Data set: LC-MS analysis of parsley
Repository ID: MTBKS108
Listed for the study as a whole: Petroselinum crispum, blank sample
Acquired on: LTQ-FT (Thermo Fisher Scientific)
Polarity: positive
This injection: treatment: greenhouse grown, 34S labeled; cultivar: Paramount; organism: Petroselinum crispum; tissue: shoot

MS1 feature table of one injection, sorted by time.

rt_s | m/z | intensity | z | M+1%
2428 | 433.171 | 3.0e4 | 1 | 20
2428 | 415.254 | 2.8e4 | 1 | 20
2428 | 460.239 | 2.2e4 | - | -
2428 | 609.203 | 2.1e4 | 1 | 29
2430 | 594.370 | 6.3e4 | 1 | 33
2430 | 521.187 | 4.2e4 | - | -
2430 | 413.108 | 2.9e4 | - | -
2430 | 468.208 | 2.9e4 | 1 | 21
2430 | 581.593 | 2.5e4 | - | -
2430 | 491.212 | 2.1e4 | 1 | 19
2432 | 341.138 | 5.9e4 | 1 | 18
2432 | 562.177 | 3.8e4 | 1 | 25
2432 | 538.213 | 2.8e4 | - | -
2435 | 757.219 | 4.5e4 | 1 | 30
2435 | 526.210 | 2.5e4 | - | -
2435 | 650.017 | 2.1e4 | - | -
2437 | 447.223 | 3.1e4 | 1 | 27
2439 | 465.233 | 5.0e4 | - | -
2439 | 434.202 | 3.9e4 | 1 | 20
2440 | 870.470 | 2.7e4 | 1 | 45
2442 | 311.170 | 2.5e4 | - | -
2442 | 356.228 | 2.5e4 | - | -
2444 | 463.218 | 2.5e4 | - | -
2444 | 581.575 | 2.4e4 | - | -
2444 | 526.188 | 2.3e4 | - | -
2446 | 581.560 | 2.3e4 | - | -
2446 | 526.176 | 2.2e4 | - | -
2448 | 348.202 | 2.5e4 | 1 | 20
2448 | 794.345 | 2.4e4 | 1 | 47
2448 | 680.407 | 2.3e4 | 1 | 33
2450 | 473.296 | 4.3e4 | 1 | 17
2450 | 635.349 | 3.2e4 | 1 | 20
2450 | 581.552 | 2.7e4 | - | -
2450 | 569.281 | 2.4e4 | - | -
2451 | 383.210 | 9.1e4 | 1 | 19
2451 | 418.239 | 4.5e4 | - | -
2451 | 581.566 | 3.4e4 | - | -
2451 | 649.985 | 3.0e4 | - | -
2451 | 613.875 | 2.6e4 | - | -
2451 | 418.255 | 2.2e4 | 1 | 22
2451 | 480.427 | 2.2e4 | - | -
2451 | 1381.171 | 2.1e4 | - | -
2453 | 439.176 | 8.3e4 | 1 | 16
2453 | 423.202 | 5.4e4 | - | -
2453 | 581.586 | 3.1e4 | - | -
2453 | 650.007 | 2.5e4 | - | -
2453 | 613.896 | 2.2e4 | - | -
2453 | 736.663 | 2.1e4 | - | -
2455 | 511.215 | 5.9e4 | 1 | 17
2457 | 473.260 | 9.1e4 | 1 | 23
2457 | 518.317 | 5.1e4 | 1 | 18
2457 | 498.255 | 4.3e4 | 1 | 18
2457 | 384.223 | 2.7e4 | - | -
2459 | 631.260 | 6.8e4 | 1 | 30
2459 | 490.276 | 2.3e4 | - | -
2461 | 511.239 | 4.3e4 | 1 | 18
2461 | 528.265 | 4.1e4 | 1 | 26
2461 | 538.286 | 2.1e4 | 1 | 35
2463 | 813.141 | 2.7e4 | 1 | 41
2465 | 486.291 | 2.5e4 | 1 | 19
2465 | 615.265 | 2.2e4 | - | -
2465 | 697.162 | 2.2e4 | 1 | 45
2465 | 479.189 | 2.1e4 | 1 | 20
2467 | 506.166 | 3.2e4 | - | -
2467 | 551.213 | 2.7e4 | 1 | 36
2469 | 756.405 | 1.0e5 | 1 | 28
2469 | 521.260 | 2.8e4 | 1 | 39
2469 | 499.239 | 2.3e4 | 1 | 20
2471 | 607.203 | 4.0e4 | 1 | 35
2471 | 340.160 | 3.3e4 | 1 | 17
2471 | 642.240 | 3.1e4 | 1 | 34
2471 | 699.250 | 2.8e4 | 1 | 41
2471 | 717.260 | 2.7e4 | 1 | 32
2474 | 566.281 | 4.5e4 | 1 | 22
2474 | 395.097 | 2.8e4 | 1 | 23
2476 | 340.103 | 1.1e5 | 1 | 15
2476 | 503.306 | 1.1e5 | 1 | 21
2476 | 616.260 | 5.1e4 | 1 | 33
2476 | 548.364 | 4.6e4 | 1 | 24
2476 | 541.263 | 2.8e4 | 1 | 25
2476 | 595.239 | 2.3e4 | - | -
2476 | 492.244 | 2.2e4 | - | -
2478 | 450.197 | 3.3e4 | 1 | 23
2478 | 419.170 | 2.9e4 | 1 | 23
2480 | 843.220 | 7.1e4 | 1 | 35
2480 | 846.304 | 4.0e4 | 1 | 35
2480 | 638.396 | 3.6e4 | 1 | 26
2480 | 437.165 | 2.2e4 | - | -
2482 | 608.219 | 6.4e4 | 1 | 26
2482 | 379.173 | 4.3e4 | 1 | 11
2482 | 460.275 | 4.0e4 | 1 | 20
2482 | 506.187 | 2.8e4 | 1 | 24
2482 | 581.608 | 2.4e4 | - | -
2482 | 650.031 | 2.3e4 | - | -
2482 | 526.217 | 2.1e4 | - | -
2482 | 784.166 | 2.1e4 | - | -
2484 | 436.218 | 7.3e4 | 1 | 21
2484 | 386.275 | 6.7e4 | 1 | 18
2484 | 344.134 | 2.6e4 | - | -
2484 | 526.209 | 2.3e4 | - | -
2484 | 441.233 | 2.2e4 | - | -
2486 | 581.597 | 2.5e4 | - | -
2486 | 813.245 | 2.1e4 | - | -
2486 | 850.371 | 2.1e4 | 1 | 48
2488 | 385.186 | 8.9e4 | 1 | 21
2488 | 896.413 | 3.0e4 | 1 | 41
2491 | 397.189 | 6.0e4 | 1 | 17
2491 | 453.155 | 4.9e4 | 1 | 20
2491 | 295.102 | 3.4e4 | 1 | 14
2491 | 437.181 | 3.2e4 | - | -
2491 | 379.178 | 2.5e4 | - | -
2491 | 581.561 | 2.3e4 | - | -
2493 | 530.187 | 8.2e4 | 1 | 22
2493 | 495.150 | 7.1e4 | 1 | 23
2493 | 942.455 | 3.0e4 | 1 | 43
2493 | 650.323 | 2.4e4 | 1 | 24
2493 | 391.284 | 2.2e4 | - | -
2495 | 459.280 | 3.7e4 | - | -
2495 | 339.092 | 3.2e4 | 1 | 15
2495 | 326.181 | 2.9e4 | - | -
2497 | 425.144 | 2.1e4 | - | -
2499 | 339.107 | 6.5e4 | 1 | 14
2499 | 506.166 | 3.1e4 | 1 | 29
2501 | 465.139 | 4.1e4 | 1 | 21
2501 | 482.166 | 2.2e4 | 1 | 21
2503 | 350.217 | 4.7e4 | 1 | 13
2503 | 492.208 | 3.0e4 | 1 | 27
2503 | 547.239 | 3.0e4 | - | -
2505 | 542.260 | 9.5e4 | 1 | 29
2505 | 363.180 | 5.8e4 | 1 | 19
2505 | 347.170 | 4.8e4 | 1 | 20
2505 | 693.333 | 3.1e4 | 1 | 35
2505 | 526.195 | 2.9e4 | - | -
2505 | 467.249 | 2.4e4 | - | -
2505 | 498.255 | 2.3e4 | - | -
2505 | 492.244 | 2.2e4 | - | -
2507 | 647.219 | 4.7e4 | 1 | 31
2507 | 418.247 | 2.1e4 | - | -
2509 | 390.140 | 1.1e5 | 1 | 17
2509 | 484.276 | 5.9e4 | 1 | 25
2509 | 412.218 | 5.3e4 | 1 | 18
2509 | 538.286 | 4.1e4 | 1 | 24
2509 | 800.432 | 3.8e4 | 1 | 35
2509 | 649.993 | 2.6e4 | - | -
2511 | 432.150 | 3.7e4 | 1 | 17
2511 | 650.002 | 2.5e4 | - | -
2513 | 464.213 | 5.9e4 | 1 | 11
2513 | 427.236 | 4.4e4 | 1 | 21
2513 | 581.564 | 2.6e4 | - | -
2513 | 613.876 | 2.5e4 | - | -
2513 | 413.144 | 2.4e4 | - | -
2513 | 700.210 | 2.2e4 | 1 | 37
2515 | 483.203 | 8.4e4 | 1 | 21
2515 | 387.202 | 6.5e4 | 1 | 20
2515 | 517.286 | 4.7e4 | 1 | 20
2515 | 467.228 | 4.1e4 | 1 | 26
2515 | 787.266 | 3.6e4 | 1 | 39
2515 | 526.180 | 3.5e4 | - | -
2515 | 581.569 | 3.5e4 | - | -
2515 | 649.982 | 3.1e4 | - | -
2515 | 562.344 | 2.8e4 | - | -
2515 | 480.430 | 2.5e4 | - | -
2515 | 690.604 | 2.2e4 | - | -
2515 | 552.488 | 2.2e4 | - | -
2515 | 736.643 | 2.1e4 | - | -
2517 | 550.140 | 7.3e4 | 1 | 20
2517 | 463.218 | 5.3e4 | 1 | 22
2517 | 548.144 | 4.0e4 | 1 | 25
2519 | 347.134 | 4.5e4 | - | -
2519 | 509.177 | 3.9e4 | 1 | 28
2519 | 274.129 | 2.4e4 | - | -
2519 | 555.242 | 2.1e4 | - | -
2519 | 545.224 | 2.1e4 | - | -
2523 | 465.233 | 8.0e4 | 1 | 24
2523 | 447.223 | 4.9e4 | 1 | 18
2523 | 612.250 | 3.5e4 | 1 | 25
2523 | 613.891 | 2.1e4 | - | -
2523 | 625.307 | 2.1e4 | 1 | 32
2526 | 541.322 | 3.5e4 | 1 | 30
2528 | 350.217 | 9.8e4 | 1 | 19
2528 | 547.239 | 7.1e4 | 1 | 27
2528 | 547.333 | 6.3e4 | 1 | 24
2528 | 442.171 | 3.3e4 | - | -
2528 | 592.391 | 2.4e4 | 1 | 27
2528 | 585.289 | 2.4e4 | - | -
2528 | 509.223 | 2.0e4 | - | -
2530 | 512.234 | 6.0e4 | 1 | 24
2533 | 542.245 | 6.6e4 | 1 | 25
2533 | 352.160 | 4.9e4 | 1 | 15
2535 | 355.196 | 1.0e5 | 1 | 11
2535 | 363.165 | 4.3e4 | - | -
2535 | 551.213 | 3.2e4 | 1 | 33
2535 | 443.191 | 2.8e4 | 1 | 29
2535 | 399.165 | 2.5e4 | - | -
2535 | 586.250 | 2.4e4 | 1 | 31
2537 | 400.254 | 6.3e4 | 1 | 18
2537 | 281.138 | 6.0e4 | 1 | 15
2537 | 393.152 | 3.8e4 | 1 | 20
2537 | 804.330 | 3.1e4 | 1 | 32
2537 | 455.249 | 2.7e4 | 1 | 24
